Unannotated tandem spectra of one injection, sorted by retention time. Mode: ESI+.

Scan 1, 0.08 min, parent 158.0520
(66.0050, 3);(75.0104, 18);(81.0103, 11);(84.0156, 37);(90.0155, 23);
(93.0208, 6);(99.0208, 3);(103.0232, 19);(112.0284, 100)

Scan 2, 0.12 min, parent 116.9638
(70.0659, 100);(71.0691, 21)

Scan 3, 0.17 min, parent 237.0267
(90.9483, 2);(107.9510, 3);(115.9559, 4);(131.9508, 4);(133.9664, 5);
(145.9664, 20);(147.9818, 4);(149.9614, 5);(151.9769, 6);(162.9894, 26);
(163.9767, 19);(164.9848, 8);(165.9927, 8);(175.9975, 4);(177.9926, 100);
(179.9720, 3);(189.0052, 5);(189.9927, 9);(205.0001, 4);(206.9955, 4);
(208.0034, 7);(237.0262, 12)

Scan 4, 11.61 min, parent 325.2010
(81.0707, 53);(82.0659, 40);(84.0815, 43);(86.0972, 86);(93.0706, 53);
(95.0862, 57);(97.0654, 51);(107.0862, 53);(119.0859, 46);(121.1017, 44);
(123.0808, 55);(132.1023, 53);(133.1012, 72);(137.0964, 42);(147.0807, 40);
(147.1172, 53);(151.1121, 45);(220.1700, 96);(237.1966, 62);(271.1697, 73);
(279.2086, 53);(289.1806, 100)

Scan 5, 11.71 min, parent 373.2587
(62.0610, 66);(73.0476, 54);(81.0706, 81);(91.0584, 68);(95.0498, 46);
(95.0862, 71);(99.0810, 46);(107.0860, 57);(109.0654, 49);(109.1017, 100);
(121.1016, 72);(123.1173, 53);(127.1122, 74);(135.1172, 45);(137.0964, 45);
(139.1120, 45);(147.1171, 57);(155.1069, 77);(238.1806, 64);(287.0077, 53);
(301.2163, 56);(319.2250, 42)

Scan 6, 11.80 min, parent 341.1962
(81.0706, 60);(93.0706, 85);(95.0862, 62);(97.0655, 61);(99.0447, 42);
(107.0861, 59);(109.0653, 49);(109.1017, 63);(116.0711, 100);(121.1016, 59);
(123.0809, 52);(149.0965, 62);(151.0757, 85);(151.1120, 48);(167.0707, 92);
(189.0915, 59);(225.1124, 42);(259.1695, 55);(269.1539, 38);(277.1806, 42);
(287.1647, 95);(305.1753, 75)

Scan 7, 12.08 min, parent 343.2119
(70.0659, 54);(81.0707, 78);(86.0972, 56);(93.0705, 66);(95.0862, 100);
(97.0654, 86);(105.0704, 49);(107.0860, 63);(109.0654, 61);(109.1017, 73);
(111.0809, 49);(116.0711, 57);(119.0860, 76);(121.1016, 86);(123.0809, 82);
(125.0965, 64);(139.1120, 71);(149.0964, 46);(193.1228, 46);(261.1854, 46);
(271.1703, 58);(289.1807, 67)

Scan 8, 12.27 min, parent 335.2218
(81.0706, 75);(93.0706, 51);(95.0863, 81);(107.0861, 73);(109.0653, 54);
(109.1017, 68);(119.0860, 62);(121.1015, 70);(123.0808, 54);(123.1172, 52);
(127.0759, 51);(133.1015, 55);(149.0235, 54);(175.1484, 52);(189.1642, 76);
(207.1744, 57);(228.1389, 57);(271.2064, 100);(289.1810, 61);(299.2016, 96);
(317.2127, 63);(335.2182, 56)

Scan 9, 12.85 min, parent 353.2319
(81.0706, 12);(93.0704, 7);(95.0861, 11);(107.0860, 10);(109.0651, 9);
(109.1016, 12);(119.0862, 7);(121.1015, 10);(123.0808, 11);(123.1171, 10);
(133.1013, 11);(137.0961, 8);(139.1121, 8);(147.1171, 6);(151.1121, 9);
(169.0865, 7);(271.1700, 9);(299.2011, 10);(317.1752, 8);(317.2133, 8);
(335.2345, 10);(353.2289, 100)

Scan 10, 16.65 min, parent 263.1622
(70.0658, 10);(95.0864, 9);(116.0713, 9);(120.0814, 6);(135.1167, 7);
(216.1386, 22);(248.1109, 9);(263.1624, 100)

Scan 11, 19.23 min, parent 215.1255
(61.0835, 6);(66.9452, 5);(121.0288, 11);(123.0807, 10);(215.1258, 100)

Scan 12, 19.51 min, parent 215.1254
(121.0287, 15);(133.1514, 6);(215.1252, 100)

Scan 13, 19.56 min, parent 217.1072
(111.0445, 35);(155.0713, 50);(173.0812, 60);(190.0595, 6);(217.1057, 100)

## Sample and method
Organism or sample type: Mus musculus
Acquired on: Q-Exactive
Study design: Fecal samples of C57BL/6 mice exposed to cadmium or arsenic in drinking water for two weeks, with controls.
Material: feces
Time: 2 weeks exposure
Method: nanoLC Q-Exactive positive DDA
Medium: drinking water
Strain: C57BL/6
Project: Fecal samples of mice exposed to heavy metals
